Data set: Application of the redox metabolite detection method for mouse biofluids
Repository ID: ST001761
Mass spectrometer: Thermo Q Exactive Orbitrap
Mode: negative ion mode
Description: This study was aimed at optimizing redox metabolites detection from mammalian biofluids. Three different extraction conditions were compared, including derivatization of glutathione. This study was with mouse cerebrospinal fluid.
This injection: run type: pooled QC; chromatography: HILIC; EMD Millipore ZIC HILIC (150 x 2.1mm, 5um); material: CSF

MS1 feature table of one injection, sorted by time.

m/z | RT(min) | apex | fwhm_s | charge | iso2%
353.201 | 3.15 | 3.5e4 | 5 | - | -
462.901 | 3.15 | 2.9e4 | 8 | - | -
207.139 | 3.15 | 2.7e4 | 26 | - | -
213.143 | 3.15 | 2.3e4 | 15 | - | -
339.327 | 3.15 | 2.2e4 | 8 | - | -
341.196 | 3.15 | 2.2e4 | 5 | - | -
307.265 | 3.15 | 2.1e4 | 8 | - | -
267.144 | 3.15 | 1.9e4 | 12 | - | -
397.227 | 3.15 | 1.8e4 | 6 | - | -
152.971 | 3.17 | 1.9e5 | 23 | - | -
152.983 | 3.17 | 7.1e4 | 11 | - | -
480.891 | 3.17 | 6.6e4 | 10 | - | -
216.933 | 3.17 | 5.1e4 | 24 | - | -
158.010 | 3.17 | 4.3e4 | 17 | - | -
149.994 | 3.17 | 3.8e4 | 26 | - | -
179.992 | 3.17 | 3.6e4 | 23 | - | -
148.988 | 3.17 | 3.1e4 | 11 | - | -
159.103 | 3.17 | 2.3e4 | 6 | - | -
470.949 | 3.17 | 2.1e4 | 5 | - | -
243.015 | 3.17 | 2.0e4 | 12 | - | -
117.056 | 3.20 | 1.1e5 | 21 | - | -
177.997 | 3.20 | 4.4e4 | 18 | - | -
182.010 | 3.20 | 3.6e4 | 6 | - | -
246.989 | 3.20 | 2.1e4 | 11 | - | -
138.056 | 3.20 | 2.0e4 | 6 | - | -
167.989 | 3.22 | 2.6e5 | 20 | - | -
215.020 | 3.22 | 2.0e5 | 15 | - | -
168.966 | 3.22 | 5.8e4 | 20 | - | -
93.019 | 3.22 | 3.6e4 | 20 | - | -
143.035 | 3.22 | 3.2e4 | 15 | - | -
221.182 | 3.22 | 3.0e4 | 5 | - | -
259.046 | 3.22 | 2.9e4 | 19 | - | -
191.108 | 3.22 | 2.0e4 | 11 | - | -
392.986 | 3.25 | 6.7e4 | 15 | - | -
321.965 | 3.25 | 5.9e4 | 14 | - | -
149.993 | 3.25 | 3.9e4 | 8 | - | -
301.995 | 3.25 | 2.5e4 | 15 | - | -
240.997 | 3.25 | 2.4e4 | 5 | - | -
252.073 | 3.25 | 2.1e4 | 10 | - | -
253.145 | 3.25 | 1.8e4 | 7 | - | -
111.009 | 3.27 | 2.7e5 | 21 | - | -
367.971 | 3.27 | 2.6e5 | 14 | - | -
179.000 | 3.27 | 5.2e4 | 6 | - | -
554.884 | 3.27 | 4.7e4 | 12 | - | -
183.103 | 3.27 | 3.2e4 | 6 | - | -
694.894 | 3.27 | 3.0e4 | 14 | - | -
426.976 | 3.27 | 2.9e4 | 3 | - | -
269.212 | 3.27 | 2.9e4 | 5 | - | -
294.135 | 3.27 | 2.0e4 | 3 | - | -
236.105 | 3.27 | 1.9e4 | 14 | - | -
295.207 | 3.27 | 1.8e4 | 8 | - | -
122.003 | 3.30 | 1.3e5 | 71 | - | -
186.965 | 3.30 | 4.4e4 | 5 | - | -
134.047 | 3.30 | 4.3e4 | 14 | - | -
124.040 | 3.30 | 3.0e4 | 11 | - | -
199.134 | 3.30 | 2.9e4 | 6 | - | -
240.059 | 3.30 | 2.7e4 | 9 | - | -
261.025 | 3.30 | 2.4e4 | 12 | - | -
233.191 | 3.30 | 2.4e4 | 9 | - | -
398.952 | 3.30 | 2.3e4 | 8 | - | -
898.850 | 3.32 | 5.3e4 | 12 | - | -
191.020 | 3.32 | 5.0e4 | 20 | - | -
878.867 | 3.32 | 3.6e4 | 6 | - | -
920.831 | 3.32 | 3.5e4 | 9 | - | -
223.134 | 3.32 | 3.5e4 | 5 | - | -
563.916 | 3.32 | 3.4e4 | 10 | - | -
196.011 | 3.32 | 3.1e4 | 9 | - | -
111.045 | 3.32 | 3.0e4 | 41 | - | -
337.206 | 3.32 | 2.3e4 | 9 | - | -
236.174 | 3.32 | 2.3e4 | 5 | - | -
297.280 | 3.32 | 2.1e4 | 5 | - | -
230.994 | 3.32 | 1.9e4 | 11 | - | -
488.912 | 3.34 | 7.8e4 | 14 | - | -
151.999 | 3.35 | 9.0e4 | 15 | - | -
152.995 | 3.35 | 7.8e4 | 9 | - | -
93.019 | 3.35 | 4.1e4 | 9 | - | -
148.023 | 3.35 | 3.5e4 | 48 | - | -
124.012 | 3.35 | 2.9e4 | 7 | - | -
672.910 | 3.35 | 2.9e4 | 12 | - | -
223.076 | 3.35 | 2.4e4 | 15 | - | -
184.952 | 3.37 | 1.2e5 | 9 | - | -
152.982 | 3.37 | 8.8e4 | 7 | - | -
188.953 | 3.37 | 6.0e4 | 12 | - | -
464.893 | 3.37 | 2.6e4 | 12 | - | -
427.170 | 3.37 | 2.0e4 | 7 | - | -
321.211 | 3.37 | 1.9e4 | 7 | - | -
375.940 | 3.39 | 5.6e4 | 13 | - | -
187.960 | 3.40 | 1.7e5 | 18 | - | -
194.011 | 3.40 | 1.5e5 | 65 | - | -
876.869 | 3.40 | 1.5e5 | 12 | 1 | -
854.888 | 3.40 | 1.4e5 | 10 | - | -
136.994 | 3.40 | 1.3e5 | 57 | - | -
167.994 | 3.40 | 1.1e5 | 18 | - | -
413.954 | 3.40 | 7.2e4 | 6 | - | -
92.998 | 3.40 | 6.5e4 | 18 | - | -
856.885 | 3.40 | 6.2e4 | 9 | - | -
123.902 | 3.40 | 5.8e4 | 35 | - | -
220.147 | 3.40 | 5.1e4 | 7 | - | -
224.083 | 3.40 | 4.9e4 | 6 | - | -
322.980 | 3.40 | 4.6e4 | 16 | - | -
